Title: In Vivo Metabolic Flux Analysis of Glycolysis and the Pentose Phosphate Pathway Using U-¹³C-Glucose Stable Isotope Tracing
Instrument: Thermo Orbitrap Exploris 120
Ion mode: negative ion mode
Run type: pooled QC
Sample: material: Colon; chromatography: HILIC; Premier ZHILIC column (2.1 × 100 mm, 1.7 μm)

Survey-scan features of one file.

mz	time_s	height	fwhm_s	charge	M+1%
418.1122	307	2.7e5	2	1	16
672.2357	307	3.6e5	4	1	36
236.9768	307	2.6e5	32	-	-
217.0030	308	1.3e6	7	-	-
201.0255	308	3.1e5	12	1	13
191.9838	309	4.0e5	3	-	-
141.0169	309	1.7e6	5	1	6
236.9713	310	1.1e6	31	-	-
195.9058	310	5.0e5	5	1	11
117.9287	310	3.7e5	6	1	9
154.9474	310	2.7e5	6	-	-
611.2417	310	1.4e6	2	1	24
129.0193	311	1.2e6	2	-	-
686.0993	311	3.6e5	2	-	-
383.9782	311	2.8e5	2	-	-
366.0144	311	2.7e5	2	-	-
328.0585	311	2.2e6	4	1	13
334.0715	311	8.4e5	2	1	13
691.0619	311	2.8e5	1	-	-
124.0074	311	2.6e5	7	-	-
673.0994	311	2.6e5	1	-	-
362.9939	311	2.1e6	4	1	9
344.0322	311	1.1e6	3	-	-
657.1244	311	3.8e5	2	-	-
692.0603	311	3.5e5	2	1	44
361.9962	312	1.7e6	5	-	-
651.1170	312	1.1e6	2	1	24
307.9802	312	4.3e5	3	-	-
404.0073	312	4.3e5	4	-	-
73.7912	312	3.7e5	3	-	-
572.2316	312	2.8e5	6	-	-
976.1634	312	2.7e5	3	1	89
670.0779	312	2.3e6	3	1	51
669.0801	312	1.7e6	3	-	-
363.9916	312	8.6e5	4	-	-
487.1474	312	3.5e5	4	-	-
498.1033	312	3.5e5	4	-	-
143.0461	313	2.2e6	2	-	-
177.0339	313	1.7e6	3	-	-
72.5714	313	1.3e6	1	-	-
574.1558	313	1.1e6	4	-	-
179.0462	313	8.0e5	3	-	-
326.9947	313	2.8e5	2	-	-
185.0568	313	2.8e5	2	-	-
273.0857	313	2.7e5	3	-	-
613.1601	313	2.3e6	3	1	25
160.0074	313	1.9e6	3	-	-
129.0193	313	1.7e6	5	-	-
210.0884	313	1.3e6	3	-	-
76.5195	313	8.1e5	3	-	-
691.0956	313	4.7e5	4	-	-
305.7163	313	2.6e5	3	-	-
87.0087	313	2.5e6	3	-	-
128.0353	313	2.0e6	2	1	10
203.0866	313	1.9e6	3	-	-
111.0088	313	9.8e5	7	-	-
201.0710	313	9.3e5	3	-	-
165.0405	313	6.8e5	6	-	-
413.0806	313	6.2e5	6	-	-
232.9536	313	4.7e5	3	-	-
231.0445	313	3.7e5	3	-	-
228.0989	313	3.6e5	3	-	-
179.0561	313	1.5e6	5	-	-
675.1213	313	1.4e6	3	1	23
320.0722	313	3.3e5	4	-	-
72.5715	314	2.1e6	2	-	-
298.0238	314	9.8e5	17	-	-
407.9984	314	4.5e5	3	-	-
72.6829	314	4.4e5	2	-	-
1017.1416	314	2.9e5	3	1	85
347.0527	314	1.4e6	3	-	-
538.0828	314	1.2e6	3	-	-
1000.2021	314	4.6e5	2	1	40
982.2048	314	3.8e5	2	-	-
535.1515	314	3.2e5	4	-	-
1040.1811	314	2.6e5	2	-	-
134.0470	314	7.6e5	1	-	-
77.0136	314	3.7e5	2	-	-
424.0330	314	3.2e5	4	-	-
656.1501	314	2.8e5	2	-	-
665.1394	314	9.0e5	2	-	-
710.0572	314	4.9e5	4	1	44
1022.1839	314	2.9e5	3	-	-
709.0592	315	3.6e5	4	-	-
556.0934	315	2.8e5	3	-	-
651.1414	315	2.8e5	3	-	-
161.0455	315	2.1e6	2	1	7
85.0295	315	1.5e6	3	-	-
134.0472	315	8.2e5	5	-	-
428.0589	315	5.7e5	3	-	-
99.0452	315	5.4e5	3	-	-
715.1009	315	4.0e5	3	1	45
418.0018	315	3.8e5	3	-	-
461.9967	315	2.8e5	3	-	-
462.9943	315	4.4e5	4	-	-
194.9058	315	1.0e6	3	-	-
231.0986	315	6.1e5	2	-	-
134.8947	315	3.0e5	2	-	-
245.9711	316	6.7e5	2	-	-
73.5673	316	4.3e5	1	-	-
